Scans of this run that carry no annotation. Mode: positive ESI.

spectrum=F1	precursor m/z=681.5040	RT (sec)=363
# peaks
1) 227.222/165
2) 382.297/616
3) 383.413/172
4) 513.051/167
5) 583.408/224
6) 613.244/318
7) 623.069/288
8) 635.136/218
9) 651.582/162
10) 663.503/1000

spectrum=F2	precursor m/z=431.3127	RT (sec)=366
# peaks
1) 116.964/130
2) 174.933/1000
3) 311.257/303
4) 312.315/180
5) 340.977/170
6) 341.951/156
7) 343.041/959
8) 373.221/253
9) 413.231/237
10) 417.254/135

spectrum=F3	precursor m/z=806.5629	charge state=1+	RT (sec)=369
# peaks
1) 384.142/45
2) 399.312/56
3) 464.483/201
4) 536.319/39
5) 626.419/59
6) 644.144/47
7) 738.320/127
8) 761.364/28
9) 768.400/51
10) 788.359/1000

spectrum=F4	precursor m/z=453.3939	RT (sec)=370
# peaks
1) 109.045/652
2) 123.001/450
3) 141.034/141
4) 151.015/125
5) 183.018/1000
6) 197.091/939
7) 313.365/180
8) 327.144/196
9) 395.234/482
10) 435.342/974

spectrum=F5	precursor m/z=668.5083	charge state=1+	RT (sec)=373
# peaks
1) 221.143/279
2) 369.377/1000
3) 395.280/947
4) 397.339/237
5) 423.389/158
6) 577.608/422
7) 600.116/201
8) 605.428/250
9) 650.612/280
10) 651.160/428

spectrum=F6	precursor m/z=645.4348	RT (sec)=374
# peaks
1) 389.232/129
2) 405.169/71
3) 437.377/88
4) 477.486/89
5) 571.323/125
6) 615.467/195
7) 617.331/80
8) 626.491/163
9) 627.395/1000
10) 628.281/104

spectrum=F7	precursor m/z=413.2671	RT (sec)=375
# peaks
1) 125.012/187
2) 157.103/43
3) 171.022/63
4) 189.006/81
5) 239.135/276
6) 299.154/190
7) 301.153/1000
8) 313.317/46
9) 344.815/46
10) 395.155/166

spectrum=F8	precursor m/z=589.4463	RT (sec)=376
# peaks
1) 213.100/158
2) 231.141/170
3) 255.280/165
4) 273.188/265
5) 297.223/335
6) 315.257/544
7) 333.166/894
8) 531.523/161
9) 553.166/407
10) 571.415/1000

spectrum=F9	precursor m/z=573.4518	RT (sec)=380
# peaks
1) 173.117/42
2) 257.159/52
3) 275.293/25
4) 281.012/49
5) 299.098/1000
6) 313.284/39
7) 317.227/170
8) 504.956/36
9) 543.417/30
10) 555.413/240

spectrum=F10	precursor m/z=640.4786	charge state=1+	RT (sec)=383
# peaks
1) 341.185/1000
2) 367.201/511
3) 455.401/333
4) 549.763/104
5) 577.357/107
6) 587.403/78
7) 604.630/118
8) 605.377/90
9) 622.323/221
10) 623.344/847

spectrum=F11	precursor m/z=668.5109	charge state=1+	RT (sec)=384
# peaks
1) 221.053/345
2) 325.229/260
3) 331.223/282
4) 369.343/951
5) 395.293/1000
6) 577.457/562
7) 587.383/239
8) 622.969/185
9) 650.332/506
10) 651.382/257

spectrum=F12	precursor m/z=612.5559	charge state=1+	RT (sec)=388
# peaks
1) 313.200/562
2) 339.225/578
3) 355.052/328
4) 356.138/140
5) 356.993/714
6) 373.125/61
7) 567.353/85
8) 577.426/370
9) 594.247/186
10) 595.246/1000

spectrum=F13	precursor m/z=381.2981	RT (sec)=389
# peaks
1) 95.089/157
2) 96.966/76
3) 108.939/102
4) 123.053/58
5) 125.048/245
6) 239.157/358
7) 269.151/52
8) 321.223/984
9) 325.196/207
10) 363.185/1000

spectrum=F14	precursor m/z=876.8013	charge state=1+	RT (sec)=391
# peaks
1) 227.237/129
2) 576.487/20
3) 577.377/1000
4) 579.481/24
5) 602.595/21
6) 603.440/584
7) 604.446/23
8) 858.425/83
9) 859.193/96
10) 859.756/148

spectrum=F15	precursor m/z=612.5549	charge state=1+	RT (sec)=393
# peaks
1) 313.244/693
2) 339.252/334
3) 341.272/96
4) 355.021/513
5) 356.020/335
6) 357.056/722
7) 577.425/549
8) 594.039/135
9) 595.154/1000
10) 595.770/124

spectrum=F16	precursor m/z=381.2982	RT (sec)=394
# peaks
1) 95.027/232
2) 97.054/134
3) 107.091/67
4) 125.038/360
5) 239.159/219
6) 265.121/68
7) 307.199/68
8) 321.187/1000
9) 325.246/259
10) 363.310/800

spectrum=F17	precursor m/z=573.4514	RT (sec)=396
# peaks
1) 191.221/27
2) 201.241/20
3) 247.093/33
4) 275.200/27
5) 281.135/54
6) 299.132/1000
7) 317.143/131
8) 335.292/24
9) 505.047/36
10) 555.296/277

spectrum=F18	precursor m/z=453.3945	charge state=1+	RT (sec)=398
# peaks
1) 108.964/667
2) 122.985/378
3) 137.115/79
4) 151.011/69
5) 165.119/100
6) 179.113/82
7) 182.964/972
8) 197.034/1000
9) 384.929/133
10) 435.274/310

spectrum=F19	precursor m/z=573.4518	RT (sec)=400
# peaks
1) 173.138/31
2) 257.219/49
3) 263.012/26
4) 275.236/54
5) 281.112/37
6) 299.109/1000
7) 317.207/193
8) 499.522/27
9) 537.391/41
10) 555.229/324

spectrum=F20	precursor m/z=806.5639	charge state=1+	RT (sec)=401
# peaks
1) 449.053/71
2) 464.367/268
3) 482.358/81
4) 565.689/81
5) 588.361/158
6) 693.591/102
7) 699.768/62
8) 737.911/70
9) 745.947/58
10) 788.401/1000

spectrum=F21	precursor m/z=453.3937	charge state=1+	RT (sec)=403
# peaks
1) 108.984/652
2) 123.045/458
3) 141.048/93
4) 150.996/108
5) 165.139/98
6) 182.966/1000
7) 196.970/890
8) 367.153/80
9) 408.174/57
10) 435.317/328

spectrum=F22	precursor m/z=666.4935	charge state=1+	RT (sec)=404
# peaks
1) 191.064/230
2) 363.287/219
3) 367.314/1000
4) 369.329/216
5) 486.509/255
6) 571.415/298
7) 603.425/689
8) 621.218/356
9) 648.351/717
10) 649.418/579

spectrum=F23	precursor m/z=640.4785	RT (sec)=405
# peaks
1) 341.214/1000
2) 367.261/608
3) 369.291/109
4) 455.412/346
5) 479.406/87
6) 577.479/185
7) 604.907/87
8) 605.503/152
9) 622.438/340
10) 623.163/655

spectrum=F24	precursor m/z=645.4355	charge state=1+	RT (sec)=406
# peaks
1) 277.071/207
2) 389.188/214
3) 391.245/138
4) 447.363/204
5) 477.302/221
6) 571.442/492
7) 615.422/197
8) 617.533/184
9) 626.574/377
10) 627.475/1000

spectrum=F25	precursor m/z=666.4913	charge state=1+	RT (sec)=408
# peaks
1) 179.059/300
2) 346.995/246
3) 367.153/743
4) 369.346/301
5) 486.364/581
6) 603.273/1000
7) 621.086/495
8) 631.324/262
9) 648.560/528
10) 649.489/900

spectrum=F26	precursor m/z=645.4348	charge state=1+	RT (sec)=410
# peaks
1) 277.209/179
2) 389.285/198
3) 447.422/159
4) 449.345/114
5) 477.402/176
6) 505.322/144
7) 571.448/431
8) 617.671/109
9) 626.366/176
10) 627.369/1000

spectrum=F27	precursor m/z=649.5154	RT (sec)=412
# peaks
1) 227.191/1000
2) 321.135/244
3) 393.132/295
4) 566.726/250
5) 573.029/234
6) 580.972/401
7) 589.048/335
8) 621.075/266
9) 631.502/790
10) 632.425/291

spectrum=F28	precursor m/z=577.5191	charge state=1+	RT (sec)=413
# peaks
1) 135.071/118
2) 149.123/111
3) 221.135/119
4) 239.052/348
5) 247.228/301
6) 265.185/1000
7) 313.258/332
8) 503.453/120
9) 559.281/129
10) 560.252/358

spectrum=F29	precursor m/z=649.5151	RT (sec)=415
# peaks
1) 227.290/908
2) 327.198/525
3) 488.191/276
4) 530.497/224
5) 574.039/440
6) 580.756/727
7) 591.366/250
8) 604.545/489
9) 631.291/1000
10) 632.124/275

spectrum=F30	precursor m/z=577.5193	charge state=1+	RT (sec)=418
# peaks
1) 135.071/125
2) 149.095/102
3) 239.202/300
4) 247.187/317
5) 265.173/1000
6) 313.298/312
7) 321.306/94
8) 503.458/117
9) 559.377/126
10) 560.327/238

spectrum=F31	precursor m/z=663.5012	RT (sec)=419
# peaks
1) 227.268/320
2) 275.197/1000
3) 345.008/229
4) 465.481/386
5) 551.377/311
6) 576.401/385
7) 595.178/304
8) 605.391/280
9) 607.353/239
10) 645.404/986

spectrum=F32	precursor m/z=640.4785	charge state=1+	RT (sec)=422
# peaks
1) 221.112/75
2) 341.285/1000
3) 367.277/343
4) 453.487/66
5) 454.460/92
6) 455.391/408
7) 605.367/203
8) 621.667/86
9) 622.466/300
10) 623.361/357

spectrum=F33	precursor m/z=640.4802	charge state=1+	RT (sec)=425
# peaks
1) 341.208/1000
2) 367.312/682
3) 453.449/147
4) 454.386/152
5) 455.445/625
6) 604.589/101
7) 605.381/355
8) 621.247/130
9) 622.238/574
10) 623.317/851

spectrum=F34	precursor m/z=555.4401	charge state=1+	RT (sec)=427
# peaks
1) 224.983/58
2) 229.240/116
3) 239.302/70
4) 257.193/122
5) 281.221/449
6) 283.237/120
7) 299.088/1000
8) 317.217/109
9) 497.227/87
10) 537.278/406

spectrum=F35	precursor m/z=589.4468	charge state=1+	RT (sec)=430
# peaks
1) 165.113/90
2) 191.087/97
3) 247.142/85
4) 273.083/104
5) 275.185/84
6) 297.262/166
7) 315.193/360
8) 325.349/101
9) 333.093/479
10) 571.268/1000

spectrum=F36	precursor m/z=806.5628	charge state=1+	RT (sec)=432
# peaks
1) 317.002/115
2) 424.032/87
3) 464.365/568
4) 482.108/173
5) 588.481/172
6) 626.641/147
7) 719.435/168
8) 762.414/109
9) 772.544/109
10) 788.451/1000

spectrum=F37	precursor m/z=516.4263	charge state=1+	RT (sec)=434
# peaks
1) 133.084/240
2) 259.185/141
3) 340.912/190
4) 448.966/249
5) 458.264/227
6) 471.191/1000
7) 472.170/301
8) 481.518/271
9) 498.286/920
10) 499.013/320

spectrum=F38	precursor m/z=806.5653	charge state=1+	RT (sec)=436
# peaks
1) 184.142/77
2) 219.089/76
3) 370.014/82
4) 464.290/249
5) 482.190/162
6) 588.308/110
7) 698.947/41
8) 746.551/64
9) 767.962/37
10) 788.340/1000

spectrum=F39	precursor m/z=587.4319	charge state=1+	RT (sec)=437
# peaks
1) 191.220/89
2) 247.204/178
3) 273.145/149
4) 275.261/89
5) 297.064/177
6) 315.313/443
7) 325.339/100
8) 333.191/484
9) 351.189/107
10) 571.234/1000

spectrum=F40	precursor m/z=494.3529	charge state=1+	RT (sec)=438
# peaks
1) 327.257/141
2) 328.153/344
3) 349.146/440
4) 350.173/1000
5) 475.723/12
6) 476.365/43
7) 477.282/18

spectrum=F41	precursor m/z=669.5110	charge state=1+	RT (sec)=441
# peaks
1) 331.383/72
2) 370.300/184
3) 396.320/274
4) 413.159/161
5) 550.863/89
6) 609.536/185
7) 610.331/1000
8) 611.562/138
9) 651.177/279
10) 652.448/167

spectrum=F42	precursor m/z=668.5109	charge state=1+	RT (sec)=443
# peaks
1) 221.138/121
2) 331.038/82
3) 369.346/510
4) 395.306/1000
5) 397.332/115
6) 549.560/174
7) 577.532/324
8) 587.108/169
9) 650.479/251
10) 651.299/194

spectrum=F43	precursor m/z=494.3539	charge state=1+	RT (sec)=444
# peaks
1) 327.183/143
2) 328.208/279
3) 349.137/456
4) 350.150/1000
5) 426.003/11
6) 476.232/23
7) 477.347/13

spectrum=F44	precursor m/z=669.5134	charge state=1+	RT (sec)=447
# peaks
1) 369.207/137
2) 395.384/103
3) 396.439/46
4) 486.396/70
5) 578.666/113
6) 600.843/72
7) 610.366/1000
8) 611.495/131
9) 645.645/38
10) 651.411/164

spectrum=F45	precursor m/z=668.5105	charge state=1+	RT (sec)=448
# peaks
1) 165.028/155
2) 181.232/129
3) 331.099/187
4) 369.287/1000
5) 395.218/934
6) 577.470/418
7) 587.299/206
8) 605.416/280
9) 623.309/393
10) 650.371/394

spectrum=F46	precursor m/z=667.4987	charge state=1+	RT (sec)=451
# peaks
1) 347.377/252
2) 363.270/218
3) 364.003/221
4) 428.874/251
5) 453.371/669
6) 457.502/175
7) 604.277/422
8) 622.368/1000
9) 649.546/847
10) 650.420/282

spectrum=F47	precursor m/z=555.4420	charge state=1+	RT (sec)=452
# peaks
1) 239.183/85
2) 257.165/122
3) 281.210/347
4) 283.186/117
5) 299.086/1000
6) 317.212/154
7) 327.388/59
8) 509.548/73
9) 537.378/428
10) 538.292/65

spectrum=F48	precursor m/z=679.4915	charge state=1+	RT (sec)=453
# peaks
1) 325.143/134
2) 347.174/165
3) 360.323/160
4) 422.993/191
5) 570.184/181
6) 603.317/163
7) 611.646/217
8) 633.162/346
9) 661.610/1000
10) 662.335/441

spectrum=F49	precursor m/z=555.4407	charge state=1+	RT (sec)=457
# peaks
1) 161.089/81
2) 211.106/79
3) 257.176/83
4) 281.190/462
5) 283.280/106
6) 299.088/1000
7) 317.310/262
8) 327.212/83
9) 537.289/553
10) 538.268/112

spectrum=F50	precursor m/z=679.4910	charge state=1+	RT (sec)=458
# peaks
1) 227.080/179
2) 423.096/156
3) 603.446/208
4) 610.788/367
5) 611.465/567
6) 616.548/158
7) 633.044/173
8) 660.777/214
9) 661.329/1000
10) 662.296/938

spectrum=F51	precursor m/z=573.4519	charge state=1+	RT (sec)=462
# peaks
1) 163.121/40
2) 173.161/71
3) 191.085/62
4) 217.185/38
5) 257.118/56
6) 281.135/59
7) 299.109/1000
8) 317.144/353
9) 515.376/45
10) 555.332/594

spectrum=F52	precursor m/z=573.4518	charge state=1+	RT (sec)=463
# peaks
1) 173.062/68
2) 191.116/66
3) 217.155/84
4) 257.150/88
5) 275.223/84
6) 281.265/107
7) 299.092/1000
8) 317.173/402
9) 525.354/93
10) 555.327/611

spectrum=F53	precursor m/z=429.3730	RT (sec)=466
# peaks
1) 162.994/188
2) 164.981/1000
3) 175.082/74
4) 191.165/87
5) 205.016/225
6) 219.088/88
7) 340.981/779
8) 358.735/79
9) 401.362/131
10) 411.368/215

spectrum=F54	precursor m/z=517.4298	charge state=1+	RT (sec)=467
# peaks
1) 243.009/153
2) 321.131/88
3) 431.911/270
4) 456.765/121
5) 457.449/157
6) 470.417/101
7) 473.317/168
8) 475.131/88
9) 485.373/203
10) 499.425/1000

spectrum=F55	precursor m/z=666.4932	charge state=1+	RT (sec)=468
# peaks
1) 348.985/476
2) 363.370/672
3) 367.322/435
4) 395.373/263
5) 486.490/514
6) 504.384/269
7) 603.294/1000
8) 621.039/943
9) 648.661/285
10) 649.468/333

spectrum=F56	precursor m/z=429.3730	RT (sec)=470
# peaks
1) 162.987/153
2) 164.980/1000
3) 175.009/74
4) 191.004/63
5) 205.042/183
6) 219.176/79
7) 303.054/56
8) 340.949/646
9) 401.246/139
10) 411.313/182

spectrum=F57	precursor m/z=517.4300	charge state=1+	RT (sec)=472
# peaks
1) 187.169/217
2) 261.099/243
3) 361.413/180
4) 373.270/210
5) 431.931/176
6) 448.900/376
7) 451.193/284
8) 470.956/236
9) 499.044/1000
10) 499.589/919

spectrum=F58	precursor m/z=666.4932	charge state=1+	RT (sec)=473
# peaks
1) 239.023/368
2) 347.006/377
3) 348.904/409
4) 363.326/542
5) 367.255/402
6) 486.529/523
7) 504.407/402
8) 603.056/1000
9) 621.201/602
10) 648.334/560

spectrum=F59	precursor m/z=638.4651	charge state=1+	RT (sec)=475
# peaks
1) 183.995/1000
2) 184.970/220
3) 186.041/58
4) 339.360/51
5) 363.252/513
6) 373.112/61
7) 438.242/82
8) 453.350/509
9) 603.366/50
10) 621.183/132

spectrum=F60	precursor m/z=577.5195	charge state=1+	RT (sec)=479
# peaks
1) 134.988/105
2) 149.022/100
3) 163.124/95
4) 221.180/95
5) 239.143/269
6) 247.308/237
7) 265.161/1000
8) 313.267/312
9) 321.320/167
10) 503.446/114

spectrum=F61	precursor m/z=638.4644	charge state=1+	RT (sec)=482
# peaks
1) 183.966/1000
2) 184.987/229
3) 186.086/51
4) 341.375/32
5) 363.281/384
6) 438.153/59
7) 453.330/418
8) 603.491/45
9) 620.284/62
10) 621.392/55

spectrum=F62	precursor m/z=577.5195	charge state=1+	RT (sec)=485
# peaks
1) 135.115/126
2) 149.069/110
3) 221.106/111
4) 239.175/334
5) 247.174/334
6) 265.148/1000
7) 313.227/370
8) 321.315/207
9) 503.503/129
10) 559.491/121

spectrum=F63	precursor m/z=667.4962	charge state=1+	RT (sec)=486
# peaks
1) 395.285/167
2) 487.522/238
3) 505.611/218
4) 604.020/1000
5) 609.185/186
6) 620.922/172
7) 622.023/288
8) 649.129/407
9) 650.441/231
10) 661.011/286

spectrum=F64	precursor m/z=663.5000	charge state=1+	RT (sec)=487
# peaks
1) 220.916/154
2) 323.920/177
3) 519.226/265
4) 551.466/156
5) 587.442/242
6) 595.663/203
7) 605.081/337
8) 607.226/1000
9) 627.101/166
10) 645.287/302

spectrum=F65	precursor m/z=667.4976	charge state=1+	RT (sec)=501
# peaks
1) 240.206/246
2) 364.340/550
3) 487.155/494
4) 487.759/437
5) 505.423/345
6) 604.338/989
7) 609.197/227
8) 622.280/638
9) 649.523/1000
10) 650.435/232

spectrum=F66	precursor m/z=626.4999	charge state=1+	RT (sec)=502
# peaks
1) 200.203/20
2) 264.224/1000
3) 327.296/16
4) 339.320/21
5) 434.324/23
6) 446.276/397
7) 448.397/91
8) 464.300/156
9) 465.431/38
10) 608.250/15

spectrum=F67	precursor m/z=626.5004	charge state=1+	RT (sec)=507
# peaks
1) 264.219/1000
2) 282.169/14
3) 327.241/17
4) 339.233/25
5) 434.463/15
6) 444.366/11
7) 446.281/390
8) 448.516/92
9) 464.339/153
10) 465.357/65

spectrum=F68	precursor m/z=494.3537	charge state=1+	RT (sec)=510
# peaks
1) 327.203/170
2) 328.214/284
3) 349.174/483
4) 350.163/1000

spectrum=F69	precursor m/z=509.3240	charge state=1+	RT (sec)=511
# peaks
1) 119.138/174
2) 132.902/288
3) 227.133/301
4) 327.129/1000
5) 342.384/269
6) 365.271/272
7) 421.357/203
8) 441.129/430
9) 490.576/234
10) 491.267/490

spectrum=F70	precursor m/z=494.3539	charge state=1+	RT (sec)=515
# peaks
1) 327.193/155
2) 328.183/307
3) 349.161/500
4) 350.159/1000

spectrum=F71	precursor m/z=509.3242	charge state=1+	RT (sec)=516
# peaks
1) 177.194/316
2) 227.183/247
3) 253.102/533
4) 265.284/265
5) 326.236/196
6) 327.157/1000
7) 365.281/274
8) 441.196/510
9) 463.043/330
10) 491.263/843

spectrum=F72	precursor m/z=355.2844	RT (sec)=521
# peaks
1) 85.099/45
2) 95.047/356
3) 99.011/61
4) 108.972/169
5) 126.968/905
6) 137.131/115
7) 155.000/1000
8) 266.956/604
9) 285.017/33
10) 337.262/64

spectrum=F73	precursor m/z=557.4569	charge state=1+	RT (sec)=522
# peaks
1) 137.082/99
2) 177.108/45
3) 191.015/71
4) 205.130/58
5) 213.211/58
6) 227.161/40
7) 283.118/535
8) 301.133/213
9) 539.331/1000
10) 540.149/29

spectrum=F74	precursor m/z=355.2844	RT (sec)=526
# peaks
1) 80.943/60
2) 94.937/364
3) 99.004/43
4) 108.997/142
5) 126.957/913
6) 137.055/103
7) 154.995/1000
8) 266.948/498
9) 284.995/42
10) 337.244/63

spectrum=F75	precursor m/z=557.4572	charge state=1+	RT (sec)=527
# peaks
1) 137.011/89
2) 185.115/24
3) 191.037/86
4) 205.004/54
5) 213.109/35
6) 227.130/32
7) 255.182/25
8) 283.122/498
9) 301.145/208
10) 539.363/1000

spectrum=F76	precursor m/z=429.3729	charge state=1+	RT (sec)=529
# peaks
1) 163.021/166
2) 165.004/1000
3) 175.030/76
4) 177.005/57
5) 191.030/76
6) 205.031/221
7) 219.040/93
8) 340.980/131
9) 401.300/166
10) 411.302/171

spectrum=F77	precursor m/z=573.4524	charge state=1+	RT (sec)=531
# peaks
1) 163.081/97
2) 191.170/175
3) 199.140/133
4) 217.134/166
5) 219.161/137
6) 281.215/110
7) 299.125/697
8) 317.146/684
9) 325.296/103
10) 555.375/1000

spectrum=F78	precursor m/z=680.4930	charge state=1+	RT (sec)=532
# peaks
1) 299.199/189
2) 381.093/441
3) 383.277/417
4) 407.359/522
5) 409.328/378
6) 575.591/802
7) 599.365/178
8) 634.781/360
9) 662.405/1000
10) 663.368/157

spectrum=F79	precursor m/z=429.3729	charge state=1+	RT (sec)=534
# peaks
1) 162.988/166
2) 164.981/1000
3) 175.006/70
4) 177.010/51
5) 191.013/86
6) 205.048/228
7) 219.074/83
8) 340.981/134
9) 401.246/154
10) 411.279/164

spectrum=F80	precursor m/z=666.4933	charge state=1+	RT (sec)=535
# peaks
1) 238.986/1000
2) 325.246/364
3) 347.174/382
4) 363.290/963
5) 367.218/429
6) 575.518/420
7) 603.094/606
8) 621.316/843
9) 648.451/527
10) 649.482/451

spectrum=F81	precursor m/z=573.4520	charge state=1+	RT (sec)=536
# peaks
1) 191.062/156
2) 199.128/202
3) 217.099/264
4) 219.073/159
5) 257.184/89
6) 275.150/102
7) 281.176/101
8) 299.160/743
9) 317.129/792
10) 555.360/1000

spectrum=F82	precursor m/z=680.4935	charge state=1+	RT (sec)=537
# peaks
1) 381.319/666
2) 383.284/465
3) 407.371/1000
4) 409.309/264
5) 575.415/278
6) 611.796/211
7) 617.636/185
8) 635.453/368
9) 662.659/357
10) 663.503/416

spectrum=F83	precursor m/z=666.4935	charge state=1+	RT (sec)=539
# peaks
1) 179.133/173
2) 239.060/1000
3) 299.139/179
4) 348.734/222
5) 363.333/617
6) 367.291/577
7) 369.256/195
8) 603.152/793
9) 621.271/812
10) 648.480/275

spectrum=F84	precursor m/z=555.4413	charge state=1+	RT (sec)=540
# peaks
1) 199.102/78
2) 229.155/72
3) 239.135/80
4) 257.186/115
5) 263.268/100
6) 281.067/409
7) 283.239/140
8) 299.148/1000
9) 317.152/103
10) 537.338/727

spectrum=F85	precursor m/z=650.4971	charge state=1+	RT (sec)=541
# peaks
1) 184.014/1000
2) 185.040/317
3) 186.077/232
4) 299.151/191
5) 331.150/352
6) 573.455/187
7) 587.111/318
8) 587.643/190
9) 605.247/443
10) 632.346/211

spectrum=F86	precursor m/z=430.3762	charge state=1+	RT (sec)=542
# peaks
1) 162.974/133
2) 164.012/133
3) 164.987/1000
4) 166.015/378
5) 175.091/74
6) 205.015/251
7) 206.054/114
8) 341.960/212
9) 402.320/188
10) 412.284/233

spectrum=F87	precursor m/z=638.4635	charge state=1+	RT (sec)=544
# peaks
1) 183.983/1000
2) 185.051/200
3) 186.117/41
4) 355.230/40
5) 363.323/92
6) 453.437/141
7) 574.324/49
8) 603.497/45
9) 619.509/43
10) 621.290/99

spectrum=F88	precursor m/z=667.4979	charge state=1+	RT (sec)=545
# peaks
1) 239.159/675
2) 240.144/384
3) 505.559/327
4) 604.334/532
5) 609.437/309
6) 622.068/1000
7) 622.617/330
8) 648.760/291
9) 649.462/689
10) 667.500/432

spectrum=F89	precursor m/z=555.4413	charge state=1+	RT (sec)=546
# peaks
1) 191.110/112
2) 199.154/74
3) 229.117/73
4) 239.223/78
5) 257.160/97
6) 281.198/376
7) 283.248/207
8) 299.099/1000
9) 317.223/153
10) 537.344/693

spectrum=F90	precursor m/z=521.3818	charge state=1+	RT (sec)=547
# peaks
1) 209.144/11
2) 265.261/32
3) 267.100/91
4) 283.155/24
5) 327.245/105
6) 349.141/396
7) 355.308/263
8) 377.179/1000
9) 503.432/25

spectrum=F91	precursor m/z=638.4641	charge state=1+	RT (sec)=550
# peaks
1) 183.980/1000
2) 184.984/211
3) 186.070/49
4) 341.329/56
5) 355.339/54
6) 363.205/93
7) 453.293/128
8) 574.578/69
9) 620.464/73
10) 621.339/109

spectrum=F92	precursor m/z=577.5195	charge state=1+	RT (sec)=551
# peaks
1) 135.054/129
2) 163.118/103
3) 221.142/93
4) 239.038/246
5) 247.282/308
6) 265.134/1000
7) 313.289/324
8) 321.282/131
9) 503.479/135
10) 559.512/116

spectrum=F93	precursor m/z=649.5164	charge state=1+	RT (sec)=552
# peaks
1) 183.927/1000
2) 185.092/297
3) 186.092/51
4) 364.312/25
5) 572.386/38
6) 581.336/39
7) 604.499/37
8) 630.335/51
9) 631.376/169
10) 632.214/30

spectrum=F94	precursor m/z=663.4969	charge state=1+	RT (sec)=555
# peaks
1) 299.176/174
2) 423.206/201
3) 551.340/278
4) 600.373/211
5) 607.275/1000
6) 617.513/203
7) 618.316/176
8) 621.494/186
9) 644.770/265
10) 645.455/606

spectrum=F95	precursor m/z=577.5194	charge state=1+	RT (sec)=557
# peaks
1) 149.114/87
2) 165.135/82
3) 221.137/107
4) 239.068/219
5) 247.240/245
6) 265.167/1000
7) 313.234/362
8) 321.221/162
9) 503.397/129
10) 559.388/91

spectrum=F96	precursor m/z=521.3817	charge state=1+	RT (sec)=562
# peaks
1) 265.240/39
2) 267.294/67
3) 327.167/128
4) 349.137/464
5) 355.174/310
6) 377.207/1000
7) 502.486/10
8) 503.343/14

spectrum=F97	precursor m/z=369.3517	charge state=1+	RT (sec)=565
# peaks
1) 135.028/600
2) 147.027/574
3) 161.059/792
4) 189.027/521
5) 203.090/533
6) 215.210/506
7) 233.116/497
8) 243.156/1000
9) 257.230/579
10) 259.181/618

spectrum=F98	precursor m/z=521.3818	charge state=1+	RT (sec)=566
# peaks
1) 265.233/32
2) 267.101/100
3) 327.169/117
4) 349.137/426
5) 355.221/295
6) 377.171/1000
7) 503.448/14

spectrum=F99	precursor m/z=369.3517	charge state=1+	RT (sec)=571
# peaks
1) 135.011/520
2) 147.056/508
3) 161.041/682
4) 189.080/446
5) 203.105/451
6) 233.082/509
7) 243.125/1000
8) 257.265/545
9) 259.149/495
10) 287.216/506

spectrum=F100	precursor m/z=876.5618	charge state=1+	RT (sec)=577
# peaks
1) 575.476/515
2) 576.480/675
3) 577.552/539
4) 578.403/434
5) 601.589/522
6) 602.515/1000
7) 603.530/434
8) 604.523/211
9) 808.306/431
10) 858.539/977

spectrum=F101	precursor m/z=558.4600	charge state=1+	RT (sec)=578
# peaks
1) 137.004/83
2) 138.092/26
3) 191.145/65
4) 192.156/33
5) 205.114/29
6) 283.130/238
7) 284.108/258
8) 301.105/78
9) 302.271/84
10) 540.339/1000

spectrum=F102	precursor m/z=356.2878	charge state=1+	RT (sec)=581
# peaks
1) 81.038/46
2) 85.072/46
3) 94.924/334
4) 108.982/165
5) 126.951/936
6) 127.963/143
7) 137.027/110
8) 154.964/1000
9) 156.006/203
10) 267.944/60

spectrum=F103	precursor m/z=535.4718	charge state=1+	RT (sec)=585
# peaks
1) 135.093/258
2) 137.076/106
3) 149.137/100
4) 191.157/314
5) 209.073/1000
6) 235.109/94
7) 253.132/332
8) 265.169/102
9) 461.391/109
10) 517.541/151

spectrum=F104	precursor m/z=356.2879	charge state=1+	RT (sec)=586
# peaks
1) 80.967/56
2) 85.022/40
3) 94.955/417
4) 96.059/51
5) 108.971/138
6) 126.950/1000
7) 127.953/123
8) 137.016/103
9) 154.996/985
10) 156.026/164

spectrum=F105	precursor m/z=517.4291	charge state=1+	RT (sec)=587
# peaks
1) 327.220/234
2) 328.285/462
3) 355.214/466
4) 356.221/1000
5) 498.937/11
6) 499.496/20

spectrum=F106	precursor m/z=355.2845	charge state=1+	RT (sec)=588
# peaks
1) 80.955/56
2) 85.035/43
3) 94.942/351
4) 99.087/17
5) 108.980/130
6) 126.954/959
7) 137.117/113
8) 155.001/1000
9) 229.090/10
10) 267.019/92

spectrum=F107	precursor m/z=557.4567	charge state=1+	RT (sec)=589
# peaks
1) 135.089/23
2) 137.002/114
3) 191.154/76
4) 199.185/22
5) 205.134/52
6) 213.068/34
7) 227.092/36
8) 283.141/485
9) 301.132/197
10) 539.354/1000

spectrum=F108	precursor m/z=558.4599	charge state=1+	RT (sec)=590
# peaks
1) 136.994/117
2) 138.072/34
3) 191.187/56
4) 205.207/41
5) 283.112/233
6) 284.259/240
7) 301.123/75
8) 302.127/103
9) 539.752/80
10) 540.420/1000

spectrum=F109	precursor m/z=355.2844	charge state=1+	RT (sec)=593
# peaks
1) 81.054/63
2) 84.978/34
3) 94.924/342
4) 99.069/14
5) 108.982/151
6) 126.933/963
7) 137.023/113
8) 154.997/1000
9) 266.925/87

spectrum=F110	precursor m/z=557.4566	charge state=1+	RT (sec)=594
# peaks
1) 137.024/116
2) 159.094/25
3) 171.031/26
4) 191.087/92
5) 205.080/54
6) 213.086/38
7) 227.163/33
8) 283.176/485
9) 301.149/186
10) 539.363/1000

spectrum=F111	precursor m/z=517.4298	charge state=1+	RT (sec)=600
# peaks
1) 327.203/211
2) 328.197/361
3) 355.208/401
4) 356.225/1000
5) 448.819/10
6) 499.426/19

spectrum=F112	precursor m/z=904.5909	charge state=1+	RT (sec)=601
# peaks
1) 287.045/551
2) 288.044/135
3) 313.294/101
4) 599.410/1000
5) 603.676/66
6) 604.476/283
7) 836.589/86
8) 858.776/65
9) 873.907/56
10) 886.741/181

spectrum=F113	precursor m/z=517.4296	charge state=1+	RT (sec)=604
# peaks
1) 327.209/230
2) 328.196/422
3) 355.219/457
4) 356.203/1000

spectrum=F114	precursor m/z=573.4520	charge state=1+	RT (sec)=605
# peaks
1) 191.036/167
2) 199.029/189
3) 217.150/169
4) 219.064/160
5) 281.137/79
6) 299.116/577
7) 313.281/144
8) 317.147/646
9) 429.327/73
10) 555.351/1000

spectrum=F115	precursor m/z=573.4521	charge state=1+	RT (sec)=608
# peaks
1) 165.168/86
2) 191.152/177
3) 199.040/157
4) 217.050/181
5) 219.022/147
6) 257.217/105
7) 299.106/665
8) 313.298/172
9) 317.156/642
10) 555.340/1000

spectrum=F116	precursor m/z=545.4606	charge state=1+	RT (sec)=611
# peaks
1) 264.255/679
2) 265.312/887
3) 289.051/120
4) 328.298/269
5) 356.334/236
6) 383.268/260
7) 384.405/451
8) 447.465/1000
9) 477.016/168
10) 527.490/215

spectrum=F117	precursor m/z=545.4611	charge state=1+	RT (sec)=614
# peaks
1) 264.323/762
2) 327.150/125
3) 328.124/518
4) 355.230/167
5) 356.169/195
6) 383.337/189
7) 384.355/842
8) 447.384/1000
9) 476.763/185
10) 527.225/408

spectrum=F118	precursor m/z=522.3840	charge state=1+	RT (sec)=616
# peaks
1) 267.298/30
2) 327.254/72
3) 328.296/125
4) 349.184/270
5) 350.163/428
6) 355.205/130
7) 356.362/266
8) 377.196/462
9) 378.203/1000
10) 446.469/35

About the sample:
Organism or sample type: Mus musculus
MS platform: LTQ-FT Thermo Scientific
Method: phospholipid positive mode LC-MS, FT-ICR
Treatment: fed normal chow diet
Genotype: wild type
Material: hepatocyte lipid droplets
Project: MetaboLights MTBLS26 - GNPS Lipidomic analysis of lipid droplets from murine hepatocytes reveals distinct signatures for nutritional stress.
